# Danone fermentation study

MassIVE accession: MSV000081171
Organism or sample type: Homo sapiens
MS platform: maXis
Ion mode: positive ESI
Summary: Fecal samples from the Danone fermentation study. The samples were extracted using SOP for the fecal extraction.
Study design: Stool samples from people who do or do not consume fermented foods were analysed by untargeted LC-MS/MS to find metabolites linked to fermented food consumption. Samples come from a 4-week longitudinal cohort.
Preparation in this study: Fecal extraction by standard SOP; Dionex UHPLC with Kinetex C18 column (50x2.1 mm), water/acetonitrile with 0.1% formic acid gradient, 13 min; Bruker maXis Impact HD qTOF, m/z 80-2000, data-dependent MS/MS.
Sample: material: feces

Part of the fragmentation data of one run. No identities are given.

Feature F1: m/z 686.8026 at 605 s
strong (>30%): 667.4594 667.7912 686.8010
medium (5-30%): 99.0804 117.0891 175.1319 244.1588 496.3243 668.1233 668.4393 677.4394 679.4688 683.4592 684.4766 685.1486
weak (<5%): 115.0748 668.7951 679.7949

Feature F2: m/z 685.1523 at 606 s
strong (>30%): 175.1380 186.1231 247.8326 273.1804 337.1064 367.1451 505.3240 621.4058 667.4393 667.7963 668.1285 681.4684 682.1210 682.4871 682.7864 683.1370 683.4382 685.1427

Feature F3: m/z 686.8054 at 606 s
strong (>30%): 686.8026
medium (5-30%): 667.4530 667.7939 668.1278 679.4723 684.8057 685.1545
weak (<5%): 81.0283 87.0437 101.0947 175.1327 233.1786 244.1655 273.1846 447.2994 496.3337 668.4572 684.4583

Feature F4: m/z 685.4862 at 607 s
strong (>30%): 81.0317 87.0435 117.0940 215.1464 273.1885 305.8711 447.2949 467.3158 505.3439 621.4200 667.7959 680.4736 682.1242 682.2213 682.4653 682.7953 683.4319 685.4863

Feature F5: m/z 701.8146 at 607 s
strong (>30%): 365.1395 698.4537 701.8151
medium (5-30%): 81.0296 99.0813 108.0870 226.9525 286.8578 331.2075 389.2498 433.2753 489.3287 665.4322 698.5691 698.9471 699.4645 699.8243 699.9800

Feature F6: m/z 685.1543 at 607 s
strong (>30%): 99.0818 117.0921 175.1329 233.1736 267.1816 286.8567 305.8633 337.1039 365.1369 383.2656 389.2470 447.2925 505.3403 563.3775 667.4608 679.4661 682.1323 685.1490

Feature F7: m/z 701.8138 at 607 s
strong (>30%): 701.8158
medium (5-30%): 81.0311 99.0816 117.0899 365.1377 431.2753 698.4517 698.9539 699.0022 699.4787 699.8219 699.9856 700.1437
weak (<5%): 157.1263 175.1298 273.1863 301.2018 305.8786

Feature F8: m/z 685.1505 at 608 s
strong (>30%): 81.0317 87.0447 117.0895 157.1218 175.1297 186.1248 244.1683 273.1900 305.8736 325.2231 438.2835 467.3148 563.3721 679.4730 681.4560 682.4578 685.1544
medium (5-30%): 409.2696

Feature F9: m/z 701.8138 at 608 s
strong (>30%): 698.4562 701.8116
medium (5-30%): 87.0452 99.0793 117.0914 215.1472 365.1340 677.1253 698.9606 699.4764 699.9807
weak (<5%): 281.8551 337.1044 503.3210 604.4258 641.4390 694.1573 699.8337

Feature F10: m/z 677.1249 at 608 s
strong (>30%): 337.1047 365.1369 677.1222
medium (5-30%): 117.0908 338.1058 366.1402 675.4539
weak (<5%): 87.0449 175.1353 243.1583 305.8726 306.2064 408.2614 438.2900 438.7907 467.3058 563.3809 631.3975

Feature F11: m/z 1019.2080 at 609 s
strong (>30%): 1017.6924 1019.2097
medium (5-30%): 505.3384 1015.2043 1015.7113 1016.2339 1016.7353 1017.2363
weak (<5%): 87.0443 337.1060 365.1345 447.2998 737.5038 795.5352 853.5530 989.6908 990.1866 1016.1403

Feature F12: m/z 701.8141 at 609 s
strong (>30%): 701.8141
medium (5-30%): 101.0959 117.0893 186.1246 267.1729 337.1004 365.1361 563.3813 698.4584 698.9487 699.4787 699.8246 699.9645
weak (<5%): 87.0425 197.1203 262.8417 447.2921 634.4313

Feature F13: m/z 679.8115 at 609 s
strong (>30%): 337.1035 365.1357
medium (5-30%): 117.0915 338.1067 366.1392 676.7852 677.1209 677.4524 677.7919
weak (<5%): 99.0795 215.1409 233.1736 273.1883 339.1102 389.2492 467.3174 563.3618 678.1198

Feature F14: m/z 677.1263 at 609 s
strong (>30%): 337.1057 365.1350 677.1193
medium (5-30%): 338.1087 366.1385
weak (<5%): 81.0319 87.0440 117.0921 186.1239 200.1216 233.1760 445.2796 467.3044 475.2964 496.3382 525.3541 554.3772 675.4637

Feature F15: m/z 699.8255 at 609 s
strong (>30%): 81.0313 99.0794 117.0928 157.1235 175.1352 179.1142 281.8514 302.2070 320.8759 337.1071 460.3017 467.2907 675.4512 677.1296 679.4597 695.9723 696.9697 699.8202

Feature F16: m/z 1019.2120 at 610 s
strong (>30%): 1017.6882 1019.2111
medium (5-30%): 1015.7070 1016.2319 1016.7352 1017.2343
weak (<5%): 87.0445 505.3400 621.4175 679.4617 737.5044 795.5369 853.5737 969.6954 990.1990 994.6822 996.7004 1015.2041

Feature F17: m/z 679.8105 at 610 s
strong (>30%): 337.1050 365.1367
medium (5-30%): 87.0448 247.8327 338.1105 366.1385 676.7907 677.1201 677.4141 677.4524
weak (<5%): 117.0906 233.1747 267.1788 409.2670 447.2984 505.3369 554.8766 677.7856

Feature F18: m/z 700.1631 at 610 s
strong (>30%): 175.1287 698.4523 700.1550
medium (5-30%): 99.0826 117.0909 186.1208 204.1314 273.1908 317.1943 337.1003 447.2819 489.3128 607.4105 679.4807 696.4860 696.7577 697.4720 697.9593

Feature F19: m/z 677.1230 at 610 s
strong (>30%): 337.1052 365.1351 677.1239
medium (5-30%): 117.0914 247.8275 338.1058 366.1422 380.2434
weak (<5%): 87.0413 175.1308 248.1615 438.2893 447.2901 467.3114 496.3268 505.3238 631.4001 675.4672

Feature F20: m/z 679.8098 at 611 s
strong (>30%): 337.1055 365.1368 676.7926 677.1240
medium (5-30%): 99.0806 117.0897 244.1681 247.8310 338.1083 366.1401 389.2473 447.2923 467.3140 496.3340 677.4561 677.7880
weak (<5%): 186.1264 621.4328

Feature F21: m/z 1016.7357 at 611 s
strong (>30%): 1015.2113 1016.7301
medium (5-30%): 87.0440 157.1040 203.1284 447.2857 505.3380 563.3911 621.4225 679.4563 737.4999 738.5185 795.5328 853.5898 911.6198 969.6655 1014.2488 1014.7529

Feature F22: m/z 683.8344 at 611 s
strong (>30%): 81.0312 117.0911 175.1333 305.8702 337.1088 338.1072 365.1348 366.1397 389.2575 409.2647 438.2853 447.2964 467.3098 505.3448 563.3773 621.4196 679.4651 680.4662

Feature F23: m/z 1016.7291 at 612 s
strong (>30%): 1015.2150 1016.7360
medium (5-30%): 87.0434 99.0801 186.1275 200.1227 447.2921 563.3696 621.4160 679.4687 737.5005 738.5100 795.5440 853.5887 911.6243 995.6912 1014.2872 1014.7755

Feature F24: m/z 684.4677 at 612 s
strong (>30%): 81.0312 87.0437 117.0920 244.1646 247.8314 273.1860 305.8730 325.2187 389.2508 409.2702 447.2937 496.3291 505.3387 525.8539 563.3760 621.4164 679.4634 684.4753

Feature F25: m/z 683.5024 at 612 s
strong (>30%): 81.0314 87.0444 117.0918 186.1272 247.8310 273.1888 305.8750 325.2201 337.1049 338.1098 365.1362 366.1407 389.2519 409.2718 438.7890 447.2939 505.3405 621.4240

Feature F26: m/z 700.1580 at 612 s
strong (>30%): 267.1733 698.4594
medium (5-30%): 81.0304 87.0473 117.0898 157.1218 281.8559 305.8714 337.1069 389.2561 402.2626 447.2919 491.3195 505.3399 621.4210 694.4904 696.7904 700.1657

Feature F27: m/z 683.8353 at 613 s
strong (>30%): 87.0438 99.0805 117.0912 175.1326 247.8296 267.1772 305.8716 325.2210 366.1418 380.2462 389.2498 438.2928 447.2943 467.3086 505.3359 563.3756 621.4168 679.4617

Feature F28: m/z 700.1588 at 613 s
strong (>30%): 698.4529
medium (5-30%): 87.0448 99.0823 101.0945 115.0744 175.1320 247.8283 262.8379 324.2250 373.2187 433.2721 445.2899 549.3697 563.3751 621.4284 675.9704 677.1154 700.1675

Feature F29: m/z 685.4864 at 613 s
strong (>30%): 81.0314 99.0808 117.0908 186.1243 233.1743 247.8302 267.1775 305.8749 380.2442 389.2536 438.2879 447.2944 505.3319 563.3795 621.4178 679.4623 680.4680 685.4781

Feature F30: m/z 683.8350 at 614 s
strong (>30%): 81.0319 99.0790 117.0910 175.1316 233.1750 325.2226 365.1342 366.1408 389.2519 409.2684 447.2951 467.3108 496.3326 505.3365 563.3778 621.4205 679.4625 680.4702

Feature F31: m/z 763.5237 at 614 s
strong (>30%): 101.0706
medium (5-30%): 102.0730 763.5182
weak (<5%): 87.0444 99.0801 388.2395 438.2918 686.8174 687.1511 760.5319 761.5336 761.8630

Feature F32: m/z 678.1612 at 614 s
strong (>30%): 337.1054 365.1368
medium (5-30%): 99.0815 117.0909 331.2236 338.1066 366.1402 380.2461 389.2522 409.2679 438.2892 447.2925 467.3123 495.2635 496.3312 505.3335 525.3610 663.4603

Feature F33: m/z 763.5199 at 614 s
strong (>30%): 101.0710
medium (5-30%): 763.5284
weak (<5%): 102.0733

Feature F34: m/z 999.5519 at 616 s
strong (>30%): 337.1052
medium (5-30%): 338.1089 685.4365 686.4423
weak (<5%): 687.4418

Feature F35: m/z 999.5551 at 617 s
strong (>30%): 337.1055
medium (5-30%): 338.1086 685.4363 686.4363
weak (<5%): 339.1065

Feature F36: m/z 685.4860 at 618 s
strong (>30%): 99.0802 117.0906 186.1257 215.1451 244.1666 247.8300 267.1789 305.8731 389.2526 409.2696 447.2964 467.3085 496.3315 505.3374 563.3774 621.4208 679.4646 679.8080

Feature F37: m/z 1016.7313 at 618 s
strong (>30%): 1016.7380
medium (5-30%): 87.0449 117.0908 389.2513 505.3394 563.3738 621.4176 679.4602 737.4998 738.5051 795.5442 796.5430 853.5850 911.6278 969.6691 1013.7677 1014.2687 1015.2083

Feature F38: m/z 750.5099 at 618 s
strong (>30%): 750.5129
medium (5-30%): 99.0790 117.0927 389.2592 562.3766 701.5181 702.5020 747.4881 748.5186 748.8465
weak (<5%): 159.1399 311.2039 361.2114 419.2654 475.3033 686.8015 687.1340 687.8102

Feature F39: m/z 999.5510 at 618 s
strong (>30%): 337.1069
medium (5-30%): 338.1103 685.4392 686.4504

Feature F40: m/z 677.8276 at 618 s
strong (>30%): 337.1059 365.1367
medium (5-30%): 117.0904 157.1209 247.8299 267.1767 366.1385 389.2557 409.2705 438.2885 447.2916 467.3128 495.2676 496.3316 505.3347 525.3559 563.3797 663.4596

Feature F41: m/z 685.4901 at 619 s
strong (>30%): 99.0802 117.0916 186.1249 215.1464 247.8328 267.1789 273.1888 305.8735 306.2077 325.2200 380.2467 438.2911 447.2958 467.3106 505.3365 621.4209 679.4650 679.8130

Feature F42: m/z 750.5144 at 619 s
strong (>30%): 750.5124
medium (5-30%): 117.0927 175.1320 365.1359 409.2630 677.4555 701.4995 702.4862 747.4838 748.5271 748.8629
weak (<5%): 81.0297 186.1238 252.1651 389.2675 463.2783 685.4539 687.7979

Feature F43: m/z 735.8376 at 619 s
strong (>30%): 735.8393
medium (5-30%): 81.0328 337.1088 380.2465 419.2587 424.2751 424.7744 482.3159 686.8108 687.1401 687.4800 687.8030 689.4490 690.4553 723.4971 733.5012 733.9896 734.1744

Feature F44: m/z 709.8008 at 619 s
strong (>30%): 365.1387 686.8077 687.1437 687.4719
medium (5-30%): 337.1068 366.1400 687.8086 688.1614 705.8078 706.1482 706.4833 706.8221 707.1509
weak (<5%): 243.1031 367.1341 686.9070 707.4400 707.4962

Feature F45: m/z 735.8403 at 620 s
strong (>30%): 735.8336
medium (5-30%): 337.1085 421.2355 686.8120 687.1357 687.4670 687.8090 689.4492 733.4949 733.8349 733.9944 734.1843
weak (<5%): 117.0864 175.1326 226.9518 281.8570 447.2952 453.2988

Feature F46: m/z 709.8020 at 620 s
strong (>30%): 365.1366 686.8054 687.1357 687.4740 706.4806
medium (5-30%): 366.1409 367.1438 687.8085 688.1376 688.4692 706.1487 706.8165 707.1718 707.4882
weak (<5%): 101.0981 337.0981 366.0790 705.8072

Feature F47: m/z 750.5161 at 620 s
strong (>30%): 750.5121
medium (5-30%): 99.0820 117.0904 409.2656 496.3275 554.3682 562.3685 747.4812 748.5217 748.8619
weak (<5%): 157.1274 244.1630 291.2224 649.4313 687.1271 701.4698 701.5037 729.0487

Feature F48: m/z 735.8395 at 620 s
strong (>30%): 735.8390
medium (5-30%): 99.0806 117.0907 175.1376 233.1732 447.2957 686.8090 687.1339 687.4657 687.8140 728.5046 733.4963 733.8529 734.1819
weak (<5%): 337.1043 365.1379 705.4773 733.9946

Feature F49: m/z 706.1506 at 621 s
strong (>30%): 365.1379 366.1397 686.8045 687.1386 687.4756 706.1525
medium (5-30%): 81.0313 337.1094 365.0923 447.2992 687.8079 702.4669 704.1539 704.4659 704.5076
weak (<5%): 215.1503 688.1398 703.8257

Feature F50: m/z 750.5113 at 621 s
strong (>30%): 750.5139
medium (5-30%): 87.0442 687.4818 747.4824 748.4650 748.5247 748.8086 748.8585
weak (<5%): 101.0952 117.0896 175.1354 337.0967 365.1272 446.7896 505.3409 533.3615 686.8026 748.1689

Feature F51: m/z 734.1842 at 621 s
strong (>30%): 686.7963 687.1384 687.4803 730.4950 730.8253 731.1625 731.5024 734.1828
medium (5-30%): 99.0842 101.0959 117.0942 233.1742 337.0985 563.3677 688.4676 690.4536 730.1567 732.5242

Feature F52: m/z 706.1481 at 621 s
strong (>30%): 365.1375 366.1420 686.8068 687.1461 706.1517
medium (5-30%): 87.0439 99.0814 175.1368 687.4712 687.8093 702.4858 704.1636 704.4885
weak (<5%): 363.9129 437.2849 445.2834 447.2869 603.4072

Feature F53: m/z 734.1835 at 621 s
strong (>30%): 87.0456 371.2405 496.3206 563.3806 680.4572 686.8151 687.1435 687.4776 687.8274 689.4441 730.1614 730.5073 730.8290 731.0140 731.1628 731.5132 734.1858
medium (5-30%): 99.0813

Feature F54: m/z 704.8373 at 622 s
strong (>30%): 365.1385 686.8074 687.1413
medium (5-30%): 87.0435 117.0898 175.1314 267.1833 325.2192 366.1379 687.4576 701.4902 701.8220 702.1495 702.4851 702.8311 704.8455
weak (<5%): 437.2883 702.0228

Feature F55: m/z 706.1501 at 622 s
strong (>30%): 365.1376 686.8040 687.1394 706.1498
medium (5-30%): 99.0840 117.0907 233.1756 366.1425 687.4761 687.8069 703.8226 704.1583 704.4874
weak (<5%): 337.1046 367.1422 438.2901 447.3003 702.4895

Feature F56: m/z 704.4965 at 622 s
strong (>30%): 365.1378
medium (5-30%): 115.0745 233.1739 366.1402 389.2581 686.8018 687.1379 687.4615 701.4790 701.8146 702.1555 702.4817 702.8223
weak (<5%): 87.0423 337.1088 505.3419 612.4140 679.4567

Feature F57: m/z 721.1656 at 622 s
strong (>30%): 685.4387 719.5139 721.1658
medium (5-30%): 87.0444 229.1528 337.1036 359.2428 378.9287 421.9761 431.2881 439.2019 607.4133 663.4625 696.9078 698.0466 718.7675 719.0145 719.1681

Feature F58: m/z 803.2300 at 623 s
strong (>30%): 799.2073 799.5452 803.2245
medium (5-30%): 81.0300 99.0803 331.2116 337.1096 737.4997 750.1793 777.5609 795.8925 799.8751 800.0355 800.2189 800.5488 800.8911 801.2230 801.5820

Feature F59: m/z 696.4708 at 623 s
strong (>30%): 696.4720
medium (5-30%): 81.0315 87.0457 117.0897 175.1292 200.1179 229.1468 258.1670 305.8698 311.2951 338.1130 383.2617 431.2919 447.2948 467.3152 679.4878 694.4887 694.8209

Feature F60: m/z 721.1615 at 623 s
strong (>30%): 685.4386 721.1642
medium (5-30%): 87.0453 101.0726 142.9394 175.1405 195.1612 305.8680 306.1891 337.1097 342.9241 438.2873 447.2995 607.4059 663.4608 718.7216 719.1739 719.5039
